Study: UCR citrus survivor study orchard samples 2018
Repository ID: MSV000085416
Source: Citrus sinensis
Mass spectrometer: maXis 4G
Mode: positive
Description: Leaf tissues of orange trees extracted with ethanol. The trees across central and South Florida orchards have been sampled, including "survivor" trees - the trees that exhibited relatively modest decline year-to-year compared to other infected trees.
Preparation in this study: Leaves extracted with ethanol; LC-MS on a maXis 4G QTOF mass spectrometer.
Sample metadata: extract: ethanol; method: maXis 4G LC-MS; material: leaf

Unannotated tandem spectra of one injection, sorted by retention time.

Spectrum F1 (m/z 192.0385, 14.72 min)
strong (>30%): 128.9509 158.9329 159.0428 160.0231 172.0244 179.0443 185.0579
medium (5-30%): 169.0235 175.0389 182.0521

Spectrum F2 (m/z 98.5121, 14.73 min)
strong (>30%): 87.0039 96.0093
medium (5-30%): 77.9987 88.0045 97.0087
weak (<5%): 88.0221 90.9442

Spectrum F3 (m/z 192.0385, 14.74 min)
strong (>30%): 128.9522 146.9581 150.0349 159.0378 175.0366 185.0588 186.0634
medium (5-30%): 128.0589 129.9568 169.9491

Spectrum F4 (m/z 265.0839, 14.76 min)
strong (>30%): 218.0688 265.0813
medium (5-30%): 141.0205 159.0356 177.0383 195.0532 200.0575 204.9604 210.0775 258.0644

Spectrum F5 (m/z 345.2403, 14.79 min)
strong (>30%): 81.0312 125.0567 213.0551 243.1706 303.0326 345.2371
medium (5-30%): 163.1462 229.0853 244.1750 314.0936

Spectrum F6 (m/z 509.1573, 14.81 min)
strong (>30%): 251.0683 265.0838 281.0782 299.0898
medium (5-30%): 213.0534 252.0702 266.0902 267.1011 269.0792 282.0821

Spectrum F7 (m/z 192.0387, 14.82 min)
strong (>30%): 128.9513 146.9617 146.9781 152.0301 158.0723 160.0173 172.0273 183.0360 185.0581 192.0403

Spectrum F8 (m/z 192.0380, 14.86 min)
strong (>30%): 128.9503 146.9602 172.0284 185.0597
medium (5-30%): 125.0045 129.9507 131.0483 181.0324 186.0600 190.0686

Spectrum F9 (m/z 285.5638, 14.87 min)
strong (>30%): 213.0569 229.0865 266.0710 273.0620 282.0724 282.8817
medium (5-30%): 185.0535 190.8703 226.8920 274.0585

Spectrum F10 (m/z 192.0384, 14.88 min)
strong (>30%): 128.9507 146.9633 181.0310 185.0625 190.0339 192.0375
medium (5-30%): 123.9632 159.0353 160.0153 172.0256

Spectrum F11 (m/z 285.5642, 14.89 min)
strong (>30%): 155.0880 208.8827 213.0546 229.0862 273.0697 275.0764 282.0721 282.8890
medium (5-30%): 211.0782 274.0870

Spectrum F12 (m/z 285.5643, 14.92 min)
strong (>30%): 213.0528 229.0868 273.0677 274.0547 275.0751 282.0717 282.8823
medium (5-30%): 185.0590 243.1025 272.0564

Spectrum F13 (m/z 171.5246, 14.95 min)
strong (>30%): 90.9015 108.9932 116.9728 128.9522 131.9321 132.0071 139.9901 154.9644 167.0274 169.0645

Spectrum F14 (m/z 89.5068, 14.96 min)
strong (>30%): 87.0041
medium (5-30%): 77.0014 77.9990 81.9370 86.0048 88.0045
weak (<5%): 86.9835

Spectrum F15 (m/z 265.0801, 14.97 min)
strong (>30%): 265.0839
weak (<5%): 81.0685 159.0328 182.0467 185.0613 186.0667 200.0601 213.0524 214.0647 263.0684

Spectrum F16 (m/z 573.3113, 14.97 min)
strong (>30%): 345.2408
medium (5-30%): 81.0310 125.0574 213.0527 243.1735 346.2445 349.1389
weak (<5%): 244.1743 251.0669 347.0206

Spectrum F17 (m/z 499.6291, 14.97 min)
strong (>30%): 213.0566 229.0854 259.0976 385.0896
medium (5-30%): 211.0759 243.0666 243.1007 384.1132 386.0951 394.0956

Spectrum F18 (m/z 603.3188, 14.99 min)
strong (>30%): 213.0552 345.2407
medium (5-30%): 125.0575 228.0774 229.0858 243.1745 346.2450 374.0086 378.1037 386.1061

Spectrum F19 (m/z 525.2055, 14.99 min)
strong (>30%): 265.0842 267.0972 281.0781
medium (5-30%): 229.0847 266.0876 268.0987 282.0816 285.1134 297.0476 299.0878

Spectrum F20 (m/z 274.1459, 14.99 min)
strong (>30%): 129.0693 153.0682 155.0517 157.0639 185.0613 213.0577 229.0861 265.0521
medium (5-30%): 128.0615 131.0499

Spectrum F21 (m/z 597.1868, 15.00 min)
strong (>30%): 213.0553 229.0870
medium (5-30%): 185.0591 214.0609 264.0738 369.1033 370.0902 378.1090 379.0933 484.1490

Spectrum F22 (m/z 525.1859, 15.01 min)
strong (>30%): 265.0837 281.0790
medium (5-30%): 229.0850 243.0665 266.0849 267.0979 282.0838 285.1062 299.0878 371.1058

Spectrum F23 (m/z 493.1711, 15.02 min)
strong (>30%): 251.0715 265.0865 267.1020
medium (5-30%): 213.0564 229.0874 266.0885 378.1021 386.1064 387.1086
weak (<5%): 370.0852
